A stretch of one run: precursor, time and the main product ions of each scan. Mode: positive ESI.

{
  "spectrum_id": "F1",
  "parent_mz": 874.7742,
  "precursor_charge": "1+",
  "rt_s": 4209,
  "peaks": [[550.5354, 8], [574.5280, 12], [575.5464, 28], [576.5437, 8], [577.5688, 27], [578.5620, 9], [579.5966, 9], [600.5669, 13], [601.5725, 27], [603.5731, 12], [629.5875, 7], [839.7629, 12], [856.9065, 7], [857.7930, 100]]
}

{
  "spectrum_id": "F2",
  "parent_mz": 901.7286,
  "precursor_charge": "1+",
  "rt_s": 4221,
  "peaks": [[551.5872, 8], [552.5743, 12], [553.5953, 12], [578.6053, 14], [579.6060, 20], [580.6168, 11], [601.5831, 8], [602.6166, 9], [626.6249, 11], [627.6117, 26], [628.6335, 22], [645.5866, 11], [883.9214, 20], [884.8764, 100]]
}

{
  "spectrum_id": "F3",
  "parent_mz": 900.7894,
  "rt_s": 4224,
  "peaks": [[313.2602, 6], [551.5961, 12], [552.6003, 24], [553.5969, 16], [577.6191, 13], [578.6356, 30], [579.6152, 23], [600.6110, 5], [601.6006, 6], [625.6333, 11], [626.6332, 36], [627.6143, 36], [882.9434, 27], [883.8669, 100]]
}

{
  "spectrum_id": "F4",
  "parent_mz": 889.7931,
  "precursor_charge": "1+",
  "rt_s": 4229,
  "peaks": [[109.1005, 56], [148.1352, 43], [174.1361, 51], [231.7650, 46], [242.0221, 43], [264.1544, 54], [313.2501, 100], [446.0402, 46], [479.2920, 52], [556.7717, 52], [578.5206, 62], [590.4991, 54], [633.5273, 56], [656.4949, 56]]
}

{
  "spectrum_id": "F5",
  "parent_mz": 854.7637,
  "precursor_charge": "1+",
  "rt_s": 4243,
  "peaks": [[98.9851, 3], [184.0731, 100], [185.0769, 7], [550.4903, 5], [551.4947, 6], [552.5067, 3], [553.5090, 4], [572.4742, 3], [573.4695, 7], [576.5048, 7], [577.5114, 8], [598.4875, 6], [599.4974, 8], [600.5046, 4]]
}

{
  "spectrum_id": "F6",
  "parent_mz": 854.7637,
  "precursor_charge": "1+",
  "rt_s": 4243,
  "peaks": [[183.9909, 6], [509.5208, 63], [510.6124, 100], [571.5196, 10], [572.5575, 19], [573.5153, 11], [597.5832, 21], [598.5536, 57], [599.6100, 20], [600.5615, 15], [601.5725, 6], [610.6308, 13], [837.7824, 10], [838.7641, 68]]
}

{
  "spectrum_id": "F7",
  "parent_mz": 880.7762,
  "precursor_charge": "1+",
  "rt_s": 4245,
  "peaks": [[184.0731, 100], [575.5028, 17], [576.5063, 37], [577.5128, 22], [578.5209, 23], [597.4850, 21], [598.4885, 48], [599.4952, 23], [600.5035, 22], [601.5128, 14], [602.5226, 28], [623.5002, 14], [624.5032, 32], [625.5087, 17]]
}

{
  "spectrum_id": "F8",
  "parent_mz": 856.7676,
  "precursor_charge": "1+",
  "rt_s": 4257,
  "peaks": [[184.0060, 100], [185.0226, 13], [509.5358, 8], [510.6733, 12], [551.6160, 3], [573.7274, 6], [575.6743, 6], [593.6356, 4], [600.7179, 3], [601.6082, 20], [611.6652, 3], [612.6826, 7], [839.9421, 21], [840.9262, 31]]
}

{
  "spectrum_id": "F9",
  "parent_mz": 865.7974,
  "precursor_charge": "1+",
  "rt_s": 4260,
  "peaks": [[535.5759, 86], [564.6304, 57], [565.6299, 100], [566.5786, 70], [577.6192, 19], [578.6407, 46], [579.6173, 70], [580.6232, 54], [590.6474, 32], [591.6183, 64], [592.6231, 55], [593.6451, 18], [611.6246, 38], [848.8513, 52]]
}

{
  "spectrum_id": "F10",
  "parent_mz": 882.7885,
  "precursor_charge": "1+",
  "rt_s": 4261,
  "peaks": [[95.0852, 6], [109.1010, 4], [123.1171, 3], [124.9996, 3], [184.0732, 100], [185.0768, 11], [203.1792, 9], [217.1950, 6], [297.2577, 6], [313.2745, 9], [315.2678, 39], [371.2948, 5], [551.5032, 14], [627.5363, 9]]
}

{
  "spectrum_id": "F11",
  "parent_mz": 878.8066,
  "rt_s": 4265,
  "peaks": [[146.9815, 12], [184.0730, 94], [265.2520, 10], [266.2557, 6], [311.2351, 6], [577.5192, 27], [578.5212, 96], [579.5251, 100], [603.5324, 11], [604.5377, 43], [605.5392, 52], [673.6495, 19], [695.6309, 14], [819.6226, 70]]
}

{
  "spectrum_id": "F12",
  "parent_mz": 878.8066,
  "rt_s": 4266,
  "peaks": [[550.5424, 4], [551.6409, 2], [565.6279, 5], [566.6644, 4], [577.6750, 35], [578.6035, 100], [579.5754, 99], [603.6018, 11], [604.6122, 40], [605.6006, 45], [633.6251, 2], [819.6874, 19], [861.0255, 5], [861.8529, 32]]
}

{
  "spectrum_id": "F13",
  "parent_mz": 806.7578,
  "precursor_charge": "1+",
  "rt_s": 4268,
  "peaks": [[124.9990, 3], [184.0730, 100], [185.0767, 21], [186.0776, 8], [267.2677, 12], [268.2715, 8]]
}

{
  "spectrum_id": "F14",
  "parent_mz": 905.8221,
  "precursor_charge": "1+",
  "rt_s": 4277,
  "peaks": [[577.6928, 2], [603.6254, 12], [604.6570, 58], [605.6287, 100], [606.6031, 76], [887.9387, 4], [888.8815, 32]]
}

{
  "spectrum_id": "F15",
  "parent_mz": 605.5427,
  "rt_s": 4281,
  "peaks": [[135.0799, 9], [247.2654, 23], [248.2664, 17], [265.2726, 100], [266.2706, 81], [267.2694, 16], [321.3654, 23], [322.3360, 24], [339.3798, 13], [340.3694, 16], [341.3565, 8], [530.6113, 25], [531.6274, 10], [548.6425, 8]]
}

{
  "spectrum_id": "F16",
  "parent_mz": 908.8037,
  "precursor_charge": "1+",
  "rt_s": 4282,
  "peaks": [[95.0852, 5], [121.1007, 5], [135.1170, 3], [184.0730, 37], [185.0771, 4], [265.2523, 14], [305.2429, 4], [597.4973, 3], [603.5342, 89], [604.5379, 39], [625.5155, 100], [626.5195, 41], [663.6682, 3], [840.6951, 3]]
}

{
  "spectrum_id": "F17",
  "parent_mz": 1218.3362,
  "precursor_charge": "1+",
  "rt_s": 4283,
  "peaks": [[296.3311, 3], [352.3936, 3], [353.3974, 2], [591.6629, 2], [608.6708, 45], [609.6735, 100], [610.6765, 60], [611.6801, 8]]
}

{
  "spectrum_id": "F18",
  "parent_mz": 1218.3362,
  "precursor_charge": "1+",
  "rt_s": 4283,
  "peaks": [[608.9552, 82], [609.6826, 100], [610.5106, 39]]
}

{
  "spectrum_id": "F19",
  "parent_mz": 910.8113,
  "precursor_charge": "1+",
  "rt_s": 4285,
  "peaks": [[184.0727, 84], [266.2574, 15], [313.2508, 19], [314.2552, 13], [527.8402, 12], [602.5045, 13], [603.5312, 18], [604.5380, 61], [605.5382, 78], [606.5468, 35], [625.5164, 22], [626.5216, 81], [627.5229, 100], [628.5266, 42]]
}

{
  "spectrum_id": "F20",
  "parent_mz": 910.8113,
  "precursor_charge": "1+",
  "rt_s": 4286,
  "peaks": [[563.6168, 33], [564.6176, 100], [565.6280, 87], [610.6322, 11], [611.6329, 13], [625.6200, 17], [626.6141, 32], [627.6215, 37], [628.6068, 11], [651.6146, 9], [652.6287, 16], [653.6487, 21], [892.9572, 11], [893.8853, 93]]
}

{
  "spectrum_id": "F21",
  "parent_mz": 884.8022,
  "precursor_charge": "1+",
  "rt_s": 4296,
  "peaks": [[537.5863, 26], [538.5706, 38], [564.5646, 3], [601.5569, 6], [603.5795, 3], [611.5664, 9], [612.6094, 20], [625.5463, 3], [626.5629, 7], [628.5812, 3], [629.6101, 5], [868.1171, 16], [868.8412, 100]]
}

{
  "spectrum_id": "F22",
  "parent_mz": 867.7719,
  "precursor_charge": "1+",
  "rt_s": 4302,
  "peaks": [[313.2473, 16], [537.5656, 100], [565.5859, 5], [566.5875, 7], [567.5965, 7], [579.5909, 7], [580.5739, 6], [592.5673, 5], [593.6426, 9], [594.6276, 8], [611.5965, 48], [625.5950, 18], [627.5977, 18], [849.8025, 8]]
}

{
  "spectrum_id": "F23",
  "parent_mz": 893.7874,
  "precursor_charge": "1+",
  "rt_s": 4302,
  "peaks": [[313.2052, 15], [563.5599, 100], [579.5658, 7], [591.5641, 7], [592.5901, 14], [593.6093, 17], [594.5932, 13], [606.5683, 6], [611.5624, 44], [637.6607, 6], [651.5602, 25], [653.6040, 15], [875.7701, 9], [876.8071, 8]]
}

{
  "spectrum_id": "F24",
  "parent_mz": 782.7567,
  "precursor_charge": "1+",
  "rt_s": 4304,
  "peaks": [[146.9817, 20], [184.0729, 100], [235.7839, 7], [310.1195, 7], [357.8935, 7], [362.4463, 7], [504.6011, 7], [527.9260, 7], [564.1601, 6], [577.5142, 8], [599.4960, 15], [684.2779, 7], [693.5791, 7], [757.6360, 7]]
}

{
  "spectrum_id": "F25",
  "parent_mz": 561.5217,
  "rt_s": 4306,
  "peaks": [[123.0675, 10], [135.0397, 22], [137.1666, 12], [149.0605, 13], [163.0855, 14], [177.1149, 13], [191.2018, 10], [205.1675, 13], [237.2126, 10], [279.3373, 11], [289.3111, 63], [295.3026, 11], [307.3325, 100], [543.6168, 51]]
}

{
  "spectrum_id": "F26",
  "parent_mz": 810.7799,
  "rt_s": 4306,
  "peaks": [[95.0854, 4], [136.0739, 3], [177.8374, 4], [184.0731, 100], [264.2664, 4], [291.0302, 4], [343.0827, 4], [475.3867, 4], [537.4857, 26], [550.0690, 4], [551.4995, 11], [565.5209, 5], [627.5287, 5], [656.4925, 4]]
}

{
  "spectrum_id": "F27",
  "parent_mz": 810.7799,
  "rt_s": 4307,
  "peaks": [[509.5775, 16], [510.5084, 32], [511.5192, 28], [535.5504, 20], [536.5103, 50], [537.5272, 100], [538.5457, 22], [539.5424, 26], [551.5477, 27], [564.5942, 48], [565.5497, 66], [751.6658, 13], [792.9550, 40], [793.7886, 84]]
}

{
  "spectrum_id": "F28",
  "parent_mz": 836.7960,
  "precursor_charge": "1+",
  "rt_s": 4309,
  "peaks": [[523.5131, 11], [535.5446, 21], [536.5399, 16], [537.5206, 66], [549.5760, 21], [551.6249, 27], [562.6256, 28], [563.5853, 100], [564.5884, 26], [565.5682, 48], [577.5666, 31], [591.5834, 24], [818.9146, 15], [819.7514, 70]]
}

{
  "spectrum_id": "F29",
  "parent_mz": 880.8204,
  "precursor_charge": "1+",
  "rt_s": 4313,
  "peaks": [[551.5723, 5], [552.6024, 12], [553.5883, 10], [577.6364, 23], [578.6132, 81], [579.6192, 100], [580.6327, 70], [581.6110, 67], [605.6357, 21], [606.6447, 74], [607.6302, 79], [862.9431, 3], [863.8680, 20]]
}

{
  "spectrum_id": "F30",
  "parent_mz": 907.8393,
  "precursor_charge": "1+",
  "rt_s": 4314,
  "peaks": [[577.6490, 8], [578.5800, 24], [579.5958, 37], [580.5931, 26], [604.6160, 24], [605.6262, 55], [606.6199, 90], [607.6198, 100], [608.6011, 76], [632.6499, 12], [633.6567, 27], [634.6055, 24], [889.8196, 6], [890.8856, 41]]
}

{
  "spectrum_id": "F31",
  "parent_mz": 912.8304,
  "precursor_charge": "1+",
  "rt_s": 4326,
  "peaks": [[563.6014, 35], [565.6675, 16], [566.6470, 45], [567.6268, 40], [613.6041, 16], [626.6028, 5], [627.6011, 9], [629.7120, 3], [638.7388, 3], [639.6395, 9], [653.6344, 7], [654.6387, 5], [655.6461, 9], [895.8589, 100]]
}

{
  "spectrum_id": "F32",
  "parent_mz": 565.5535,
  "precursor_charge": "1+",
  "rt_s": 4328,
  "peaks": [[141.1052, 18], [155.0632, 30], [169.1596, 27], [183.1583, 18], [225.1942, 29], [239.2325, 29], [263.3174, 20], [281.2698, 100], [291.3055, 31], [307.3178, 16], [309.3809, 79], [325.3240, 24], [547.4810, 41], [548.6031, 26]]
}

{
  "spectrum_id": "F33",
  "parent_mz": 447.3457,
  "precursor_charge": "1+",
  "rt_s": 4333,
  "peaks": [[83.0434, 2], [85.0395, 23], [99.0485, 18], [141.0370, 84], [148.9430, 5], [289.1620, 100], [307.1508, 37], [429.4741, 4], [431.1946, 3]]
}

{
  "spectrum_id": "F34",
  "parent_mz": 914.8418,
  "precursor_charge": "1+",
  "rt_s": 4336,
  "peaks": [[564.5813, 7], [565.6052, 17], [566.5967, 25], [567.6087, 20], [612.5711, 6], [613.5790, 7], [629.6077, 6], [630.5845, 5], [640.6138, 7], [641.6429, 7], [655.5831, 4], [895.9607, 3], [897.1348, 16], [897.8492, 100]]
}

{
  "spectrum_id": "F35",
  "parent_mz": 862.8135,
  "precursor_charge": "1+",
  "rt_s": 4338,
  "peaks": [[563.5668, 92], [577.5471, 22], [578.6714, 3], [589.5835, 100], [591.6794, 3], [603.5913, 6], [604.5762, 6], [605.5800, 6], [617.6745, 3], [844.2975, 4], [845.7501, 71]]
}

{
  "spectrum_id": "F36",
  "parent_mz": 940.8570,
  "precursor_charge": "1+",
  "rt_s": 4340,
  "peaks": [[591.7200, 10], [592.7128, 29], [593.6946, 29], [612.6335, 3], [613.7566, 3], [639.7620, 3], [640.7076, 10], [641.7038, 10], [652.7968, 3], [653.7556, 4], [655.7165, 6], [922.1135, 3], [923.1953, 9], [923.9693, 100]]
}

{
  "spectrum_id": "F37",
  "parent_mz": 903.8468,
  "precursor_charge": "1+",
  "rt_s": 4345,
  "peaks": [[576.6931, 3], [577.7040, 3], [578.5948, 3], [580.6641, 3], [601.8422, 5], [602.7437, 7], [603.6375, 48], [604.6093, 100], [605.5434, 3], [606.6585, 3], [629.6864, 3], [630.6628, 4], [886.1545, 9], [886.9480, 26]]
}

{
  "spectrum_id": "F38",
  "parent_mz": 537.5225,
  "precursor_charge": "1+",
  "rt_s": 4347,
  "peaks": [[99.0472, 16], [113.1000, 11], [123.0082, 6], [127.0526, 18], [137.1143, 8], [141.0549, 29], [155.0099, 33], [169.0977, 25], [183.1829, 16], [225.2549, 46], [257.3007, 8], [263.2507, 34], [281.2883, 100], [309.3122, 8]]
}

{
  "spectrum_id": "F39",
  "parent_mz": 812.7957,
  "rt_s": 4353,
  "peaks": [[95.0850, 5], [97.8581, 5], [123.1169, 5], [184.0729, 100], [190.9558, 4], [411.2941, 4], [419.4565, 5], [440.9200, 4], [514.8471, 4], [639.6766, 5], [713.7369, 5], [741.8350, 4], [776.8926, 4]]
}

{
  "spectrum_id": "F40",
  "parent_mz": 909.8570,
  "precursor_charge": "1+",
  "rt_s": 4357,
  "peaks": [[578.6238, 12], [579.6463, 27], [580.6175, 20], [581.6066, 12], [605.6585, 11], [606.6649, 50], [607.6458, 100], [608.6360, 90], [609.6555, 39], [610.6447, 25], [634.6506, 12], [635.6642, 22], [636.6481, 20], [892.9293, 14]]
}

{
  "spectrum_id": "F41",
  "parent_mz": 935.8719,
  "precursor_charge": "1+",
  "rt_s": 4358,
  "peaks": [[578.7014, 20], [579.6335, 32], [605.6655, 45], [606.6481, 51], [607.6591, 54], [608.6768, 33], [632.7097, 29], [633.7070, 61], [634.7126, 85], [635.6952, 100], [636.7090, 63], [661.7070, 29], [662.7119, 25], [918.9642, 44]]
}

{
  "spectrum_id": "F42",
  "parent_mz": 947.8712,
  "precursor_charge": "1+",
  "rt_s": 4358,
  "peaks": [[311.3316, 20], [591.6625, 26], [592.6465, 30], [619.7046, 100], [620.7244, 29], [631.7559, 8], [632.7554, 14], [647.7078, 32], [648.7282, 36], [659.6966, 21], [660.7225, 39], [691.7662, 18], [929.8922, 28], [930.9676, 29]]
}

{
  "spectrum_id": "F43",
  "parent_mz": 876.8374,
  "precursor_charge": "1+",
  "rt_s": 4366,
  "peaks": [[549.6035, 3], [563.5787, 4], [575.6515, 5], [577.5632, 100], [591.5965, 3], [603.5621, 46], [605.6223, 6], [859.1603, 2], [859.8467, 19]]
}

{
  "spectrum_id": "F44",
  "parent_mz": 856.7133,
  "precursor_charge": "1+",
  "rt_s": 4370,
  "peaks": [[184.0103, 100], [592.5992, 2], [599.6995, 3], [600.6711, 2], [838.0011, 6], [838.9866, 10]]
}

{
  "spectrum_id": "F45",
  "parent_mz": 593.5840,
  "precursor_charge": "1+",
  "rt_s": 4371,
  "peaks": [[155.0372, 21], [169.2103, 20], [183.2210, 27], [225.2175, 15], [253.2900, 24], [281.2724, 47], [297.3388, 30], [325.2981, 70], [337.4090, 47], [533.4370, 23], [535.4720, 15], [575.5444, 100], [576.7878, 85], [585.2034, 67]]
}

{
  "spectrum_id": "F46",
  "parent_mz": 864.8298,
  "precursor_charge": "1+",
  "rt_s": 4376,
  "peaks": [[537.5536, 11], [551.6431, 3], [563.5720, 19], [565.5775, 44], [577.6098, 13], [579.5980, 6], [590.7014, 2], [591.6226, 100], [605.6678, 4], [619.6487, 4], [846.9180, 8], [847.8199, 41]]
}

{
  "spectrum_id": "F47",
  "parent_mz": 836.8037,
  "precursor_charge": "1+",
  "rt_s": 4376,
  "peaks": [[91.8707, 5], [95.9113, 5], [134.0180, 5], [184.0729, 100], [264.3001, 5], [339.1692, 5], [346.7877, 5], [537.4930, 8], [563.5057, 15], [568.4361, 6], [577.5101, 8], [617.2521, 5]]
}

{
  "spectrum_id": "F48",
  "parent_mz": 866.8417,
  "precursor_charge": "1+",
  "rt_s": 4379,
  "peaks": [[538.6273, 11], [539.6116, 8], [564.6976, 14], [565.5954, 36], [566.5879, 48], [567.6302, 53], [578.7549, 9], [579.6728, 10], [591.7148, 26], [592.7100, 91], [593.6413, 100], [848.3337, 11], [849.0868, 29], [849.9344, 70]]
}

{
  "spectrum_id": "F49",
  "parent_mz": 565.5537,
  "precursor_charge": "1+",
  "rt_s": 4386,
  "peaks": [[127.0673, 17], [141.0470, 18], [155.1800, 25], [169.1731, 16], [183.2126, 26], [197.2430, 16], [225.2087, 13], [239.2718, 17], [253.2751, 38], [267.3025, 8], [281.1932, 29], [297.2887, 38], [308.3805, 8], [309.3527, 100]]
}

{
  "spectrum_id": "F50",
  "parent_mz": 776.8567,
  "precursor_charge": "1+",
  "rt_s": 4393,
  "peaks": [[183.9945, 9], [370.4140, 3], [385.3994, 3], [390.3954, 3], [392.3397, 11], [758.5269, 10], [759.8024, 100], [776.8636, 11]]
}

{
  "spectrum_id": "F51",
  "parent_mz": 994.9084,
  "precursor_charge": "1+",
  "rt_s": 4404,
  "peaks": [[611.7366, 8], [619.8042, 3], [625.7429, 6], [645.7776, 4], [647.7523, 49], [648.7233, 12], [649.8957, 13], [653.7612, 3], [673.8259, 3], [693.8062, 5], [721.8483, 19], [735.8137, 4], [977.2949, 11], [978.0209, 100]]
}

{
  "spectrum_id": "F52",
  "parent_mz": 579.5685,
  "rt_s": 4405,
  "peaks": [[239.1960, 16], [240.2572, 3], [265.2816, 5], [267.2292, 12], [282.2391, 4], [309.3262, 3], [324.3458, 13], [338.3836, 47], [352.4301, 7], [408.4973, 10], [450.4199, 8], [519.6172, 5], [561.5832, 15], [562.7010, 100]]
}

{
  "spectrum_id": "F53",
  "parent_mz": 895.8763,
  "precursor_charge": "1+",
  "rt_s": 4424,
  "peaks": [[565.5780, 8], [594.7020, 13], [595.7190, 8], [611.6737, 9], [620.8412, 13], [621.8284, 23], [622.7451, 24], [821.7886, 8], [835.5597, 10], [836.6423, 10], [837.8332, 7], [877.3278, 13], [878.0273, 100], [878.9365, 29]]
}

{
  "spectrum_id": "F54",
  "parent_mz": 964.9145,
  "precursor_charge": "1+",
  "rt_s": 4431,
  "peaks": [[550.5884, 14], [577.6364, 44], [578.6420, 100], [579.6398, 68], [606.6630, 13], [607.6791, 12], [662.7302, 20], [663.7845, 44], [664.7797, 81], [665.7662, 84], [689.7733, 21], [690.7726, 76], [691.7717, 86], [948.0216, 17]]
}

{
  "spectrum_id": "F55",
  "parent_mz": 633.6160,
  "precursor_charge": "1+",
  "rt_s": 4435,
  "peaks": [[165.1104, 15], [169.0598, 12], [247.2583, 11], [295.3401, 11], [309.3761, 11], [321.3322, 15], [331.3702, 11], [345.4221, 12], [359.3960, 45], [363.3647, 10], [373.3633, 16], [377.4162, 100], [573.3899, 12], [615.7192, 48]]
}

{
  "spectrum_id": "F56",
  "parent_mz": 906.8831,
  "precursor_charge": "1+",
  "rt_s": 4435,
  "peaks": [[95.0853, 4], [109.1009, 5], [124.9994, 4], [184.0730, 100], [185.0770, 11], [206.9164, 3], [218.2400, 2], [305.2609, 3], [578.5214, 6], [605.5457, 11], [606.5539, 22], [607.5623, 6], [608.5639, 9], [634.5791, 7]]
}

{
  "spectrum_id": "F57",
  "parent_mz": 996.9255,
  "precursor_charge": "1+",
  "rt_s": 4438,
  "peaks": [[611.6594, 4], [647.8492, 10], [649.8178, 51], [650.7807, 8], [651.7495, 7], [675.7806, 6], [695.7343, 4], [723.7966, 11], [737.8072, 4], [907.9125, 4], [936.6797, 3], [978.2807, 4], [979.1676, 34], [979.9513, 100]]
}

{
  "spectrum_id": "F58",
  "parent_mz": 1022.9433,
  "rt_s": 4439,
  "peaks": [[313.2769, 3], [611.7273, 5], [639.7817, 6], [675.7704, 82], [676.8395, 5], [677.9177, 4], [679.6680, 3], [695.8853, 4], [721.7543, 9], [723.7178, 10], [739.2789, 3], [1004.6089, 5], [1005.4429, 22], [1006.0610, 100]]
}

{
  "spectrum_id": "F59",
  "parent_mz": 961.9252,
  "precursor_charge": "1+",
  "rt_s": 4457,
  "peaks": [[577.5801, 10], [578.6045, 21], [647.5777, 11], [648.7757, 26], [660.6589, 14], [661.7298, 33], [662.7043, 59], [674.8574, 16], [676.7130, 9], [687.7808, 43], [688.7274, 100], [927.1002, 17], [944.2600, 16], [944.9506, 97]]
}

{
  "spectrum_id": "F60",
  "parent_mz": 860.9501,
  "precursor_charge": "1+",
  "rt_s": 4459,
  "peaks": [[125.1325, 3], [133.0853, 3], [184.0729, 44], [185.0755, 9], [186.0777, 5], [340.2180, 2], [370.3623, 4], [423.4243, 2], [502.4940, 2], [804.4431, 2], [831.0393, 2], [842.0670, 2], [842.9474, 4], [860.9514, 100]]
}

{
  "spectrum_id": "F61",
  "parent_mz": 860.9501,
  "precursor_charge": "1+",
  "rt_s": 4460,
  "peaks": [[197.2482, 3], [225.2416, 3], [370.4157, 3], [561.6084, 2], [842.1495, 8], [843.2221, 26], [843.9500, 100]]
}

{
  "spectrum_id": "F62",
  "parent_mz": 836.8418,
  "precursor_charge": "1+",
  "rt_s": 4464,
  "peaks": [[339.2652, 22], [353.3921, 13], [367.3486, 75], [381.3989, 10], [395.3933, 38], [423.4282, 40], [451.4526, 55], [479.4941, 88], [507.5669, 100], [521.4998, 29], [535.6021, 38], [563.6469, 14], [777.6095, 8], [778.7120, 9]]
}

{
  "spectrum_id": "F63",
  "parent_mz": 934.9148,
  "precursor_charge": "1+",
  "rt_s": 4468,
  "peaks": [[91.1187, 17], [107.1480, 17], [184.0729, 100], [201.1270, 67], [202.1309, 28], [207.9603, 17], [209.7802, 19], [265.0038, 17], [410.8156, 21], [517.7307, 20], [523.1213, 21], [636.6062, 26], [896.2628, 20], [919.3494, 19]]
}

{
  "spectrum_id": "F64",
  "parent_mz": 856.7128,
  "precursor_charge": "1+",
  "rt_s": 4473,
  "peaks": [[183.9925, 100], [504.4828, 3], [758.8104, 5], [786.0668, 3], [796.6985, 2], [798.5294, 2], [838.0173, 5], [838.9427, 12]]
}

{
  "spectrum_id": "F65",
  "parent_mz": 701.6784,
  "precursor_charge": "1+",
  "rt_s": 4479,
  "peaks": [[163.0858, 6], [233.1940, 7], [247.2231, 6], [275.3257, 7], [289.2105, 9], [345.3751, 6], [351.3307, 6], [363.4214, 9], [373.3787, 33], [391.3941, 71], [401.4347, 42], [419.4229, 100], [683.6541, 18], [684.6263, 10]]
}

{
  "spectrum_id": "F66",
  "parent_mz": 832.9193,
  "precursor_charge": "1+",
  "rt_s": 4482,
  "peaks": [[124.9995, 3], [184.0731, 100], [185.0766, 17], [186.0772, 7], [832.9208, 19]]
}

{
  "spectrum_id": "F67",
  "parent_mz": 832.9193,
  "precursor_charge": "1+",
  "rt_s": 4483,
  "peaks": [[183.9638, 100], [185.0825, 27], [282.1786, 8], [355.1880, 38], [356.1674, 20], [503.1107, 10], [565.6842, 7], [731.4608, 7], [773.7029, 13], [774.8219, 9], [787.0004, 6], [814.8640, 40], [815.9970, 88], [824.7780, 16]]
}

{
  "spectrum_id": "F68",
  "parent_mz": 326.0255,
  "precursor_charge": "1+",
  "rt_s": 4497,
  "peaks": [[88.0737, 3], [210.2297, 4], [225.2757, 4], [237.1952, 3], [251.0189, 3], [252.2046, 4], [266.0674, 100], [267.0121, 62], [268.3018, 8], [283.7338, 7], [290.1916, 6], [291.3147, 4], [308.3551, 57], [309.2719, 21]]
}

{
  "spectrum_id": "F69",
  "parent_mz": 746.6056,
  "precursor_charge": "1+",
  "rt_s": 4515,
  "peaks": [[184.0139, 100], [482.4583, 3], [508.6143, 2], [605.6460, 31], [703.6134, 6], [704.7424, 3], [728.7673, 5], [729.6685, 4]]
}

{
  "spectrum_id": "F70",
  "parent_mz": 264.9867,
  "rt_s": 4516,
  "peaks": [[95.1263, 4], [97.1243, 4], [109.1219, 4], [111.1156, 5], [123.1005, 5], [135.1298, 7], [149.0165, 8], [151.1686, 8], [163.1174, 4], [177.2183, 4], [205.2426, 5], [223.1638, 4], [246.2399, 4], [247.2431, 100]]
}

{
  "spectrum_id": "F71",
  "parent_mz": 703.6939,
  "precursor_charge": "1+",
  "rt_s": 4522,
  "peaks": [[184.0119, 86], [267.2757, 7], [339.3470, 20], [340.3044, 26], [364.2878, 100], [365.2482, 85], [391.3832, 9], [392.3495, 8], [393.4654, 6], [605.5326, 6], [629.6734, 11], [643.5623, 12], [685.6703, 58], [686.6495, 19]]
}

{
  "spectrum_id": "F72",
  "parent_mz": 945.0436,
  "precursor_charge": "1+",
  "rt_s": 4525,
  "peaks": [[211.2256, 3], [617.6848, 2], [645.8726, 3], [782.5990, 4], [783.6327, 3], [884.9908, 3], [926.1094, 3], [927.1409, 23], [928.1104, 100], [928.9588, 2]]
}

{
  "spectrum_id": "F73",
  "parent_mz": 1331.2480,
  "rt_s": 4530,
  "peaks": [[461.7241, 14], [665.9079, 35], [666.9218, 20], [694.9449, 25], [695.7771, 13], [722.8746, 16], [739.9254, 13], [804.0212, 12], [1036.3706, 11], [1122.2775, 17], [1164.2594, 21], [1268.3539, 11], [1312.6511, 17], [1314.2001, 100]]
}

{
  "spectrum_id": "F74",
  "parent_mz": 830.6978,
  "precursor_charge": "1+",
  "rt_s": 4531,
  "peaks": [[183.9706, 100], [647.8568, 2], [689.7689, 4], [770.7441, 2], [812.8939, 7]]
}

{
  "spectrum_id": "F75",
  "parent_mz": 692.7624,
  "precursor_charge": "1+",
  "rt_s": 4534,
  "peaks": [[184.1080, 8], [328.3665, 100], [352.4160, 9], [356.4195, 27], [674.7964, 41], [675.8248, 44]]
}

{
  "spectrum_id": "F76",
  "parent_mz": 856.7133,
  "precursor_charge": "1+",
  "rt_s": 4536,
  "peaks": [[183.9986, 100], [673.6725, 2], [798.9023, 3], [838.4569, 4], [839.1447, 4]]
}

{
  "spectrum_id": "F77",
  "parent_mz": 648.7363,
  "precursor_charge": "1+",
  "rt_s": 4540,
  "peaks": [[648.9454, 100]]
}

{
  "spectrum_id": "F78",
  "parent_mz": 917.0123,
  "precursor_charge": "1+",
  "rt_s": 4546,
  "peaks": [[227.2334, 8], [309.2410, 13], [479.5867, 7], [603.5034, 8], [617.5999, 17], [636.0591, 10], [643.7128, 13], [782.5723, 8], [831.0701, 7], [831.6943, 10], [856.7391, 20], [858.7843, 14], [898.8513, 45], [899.9278, 100]]
}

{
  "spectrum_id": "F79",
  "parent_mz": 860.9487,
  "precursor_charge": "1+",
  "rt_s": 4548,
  "peaks": [[184.0730, 9], [185.0768, 2], [186.0778, 1], [272.2968, 1], [282.3153, 2], [296.3309, 5], [300.3256, 20], [328.3562, 1], [338.3775, 1], [352.3931, 3], [356.3882, 13], [842.9417, 4], [860.9496, 100]]
}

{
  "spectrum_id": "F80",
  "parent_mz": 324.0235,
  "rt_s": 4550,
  "peaks": [[197.2317, 6], [262.2463, 7], [264.0495, 87], [265.0032, 100], [266.0451, 20], [269.2032, 6], [278.2104, 7], [279.2683, 13], [282.2604, 9], [288.2736, 7], [289.2371, 7], [305.3631, 38], [306.2876, 82], [307.2753, 25]]
}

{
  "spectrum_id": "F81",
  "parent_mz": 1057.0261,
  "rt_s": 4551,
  "peaks": [[594.8460, 6], [699.7784, 10], [758.9678, 5], [771.6353, 5], [818.6144, 9], [862.7766, 8], [914.0714, 9], [984.5269, 6], [996.9240, 8], [1004.2690, 6], [1021.3015, 6], [1022.1567, 8], [1038.6350, 22], [1040.0791, 100]]
}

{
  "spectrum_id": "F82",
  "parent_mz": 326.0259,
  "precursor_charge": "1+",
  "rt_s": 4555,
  "peaks": [[222.9936, 3], [223.9780, 3], [224.9786, 35], [266.0049, 43], [266.9891, 100]]
}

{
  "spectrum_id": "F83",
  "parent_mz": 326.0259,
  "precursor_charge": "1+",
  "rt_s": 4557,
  "peaks": [[109.0573, 4], [138.0373, 4], [181.1351, 4], [251.0815, 6], [254.1612, 4], [265.0227, 5], [266.0269, 100], [267.0136, 47], [268.2234, 4], [284.2368, 4], [298.3405, 5], [307.3378, 8], [308.2928, 40], [309.2105, 22]]
}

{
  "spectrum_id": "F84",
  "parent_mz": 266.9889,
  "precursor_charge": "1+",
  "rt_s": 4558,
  "peaks": [[123.1140, 9], [151.0431, 11], [169.0096, 34], [203.1393, 12], [207.0573, 18], [209.1289, 12], [211.0374, 8], [221.1568, 9], [225.1272, 7], [231.1400, 17], [239.0956, 12], [248.2353, 38], [249.2000, 100], [250.0578, 11]]
}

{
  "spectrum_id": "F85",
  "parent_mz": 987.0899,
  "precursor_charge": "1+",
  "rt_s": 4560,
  "peaks": [[337.4145, 10], [487.3727, 14], [578.6749, 7], [603.6738, 7], [687.8241, 15], [793.9279, 6], [813.1279, 9], [813.7813, 7], [866.5223, 6], [869.1407, 8], [887.6154, 7], [912.9694, 9], [969.1417, 51], [970.0584, 100]]
}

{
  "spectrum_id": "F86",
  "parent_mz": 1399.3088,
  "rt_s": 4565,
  "peaks": [[449.7601, 9], [531.5758, 15], [549.7036, 10], [722.0872, 11], [748.3362, 9], [834.9573, 13], [835.8329, 11], [867.0151, 10], [949.9999, 10], [1055.8674, 10], [1144.3073, 10], [1237.5879, 10], [1381.4749, 9], [1382.5269, 100]]
}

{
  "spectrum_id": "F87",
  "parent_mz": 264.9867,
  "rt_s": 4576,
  "peaks": [[97.0985, 4], [111.1122, 3], [135.0789, 7], [137.0760, 4], [139.0849, 4], [149.0611, 9], [151.0733, 6], [155.1331, 3], [163.0828, 5], [165.2090, 4], [177.0705, 5], [205.0145, 4], [229.1411, 5], [247.1826, 100]]
}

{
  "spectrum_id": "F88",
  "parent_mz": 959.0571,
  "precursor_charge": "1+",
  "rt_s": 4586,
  "peaks": [[574.3818, 16], [577.5923, 8], [603.7057, 9], [631.7401, 17], [646.8500, 16], [659.7139, 21], [796.6993, 8], [829.5270, 9], [898.7587, 11], [899.8148, 8], [901.2231, 10], [924.0828, 16], [941.0042, 66], [942.0436, 100]]
}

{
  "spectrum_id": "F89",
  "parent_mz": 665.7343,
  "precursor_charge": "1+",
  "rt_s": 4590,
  "peaks": [[338.3776, 1], [352.3933, 13], [353.3970, 5], [356.3874, 1], [646.7216, 5], [647.7254, 6], [665.7349, 100]]
}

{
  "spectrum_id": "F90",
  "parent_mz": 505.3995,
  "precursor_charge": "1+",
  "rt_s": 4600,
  "peaks": [[355.8572, 5], [401.3090, 5], [405.3811, 8], [421.2576, 8], [428.4517, 9], [429.3158, 5], [443.3797, 5], [445.2992, 20], [446.3016, 5], [447.3429, 23], [451.4003, 7], [487.4531, 100], [488.4663, 45], [497.0655, 40]]
}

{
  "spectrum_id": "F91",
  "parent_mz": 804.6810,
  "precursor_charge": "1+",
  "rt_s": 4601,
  "peaks": [[183.9717, 100], [184.9980, 2], [296.3157, 2], [420.2552, 3], [605.6964, 14], [632.8370, 3], [663.1266, 3], [663.7567, 3], [745.6791, 8], [746.6420, 6], [761.6664, 3], [772.9794, 3], [786.7993, 12], [787.7415, 25]]
}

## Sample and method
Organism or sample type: Homo sapiens
Instrument: LTQ Orbitrap Velos
Material: Calu-3 2B4 cells
Method: lipidomics, positive mode
Time: 18 hours
Treatment: mock infection
Project: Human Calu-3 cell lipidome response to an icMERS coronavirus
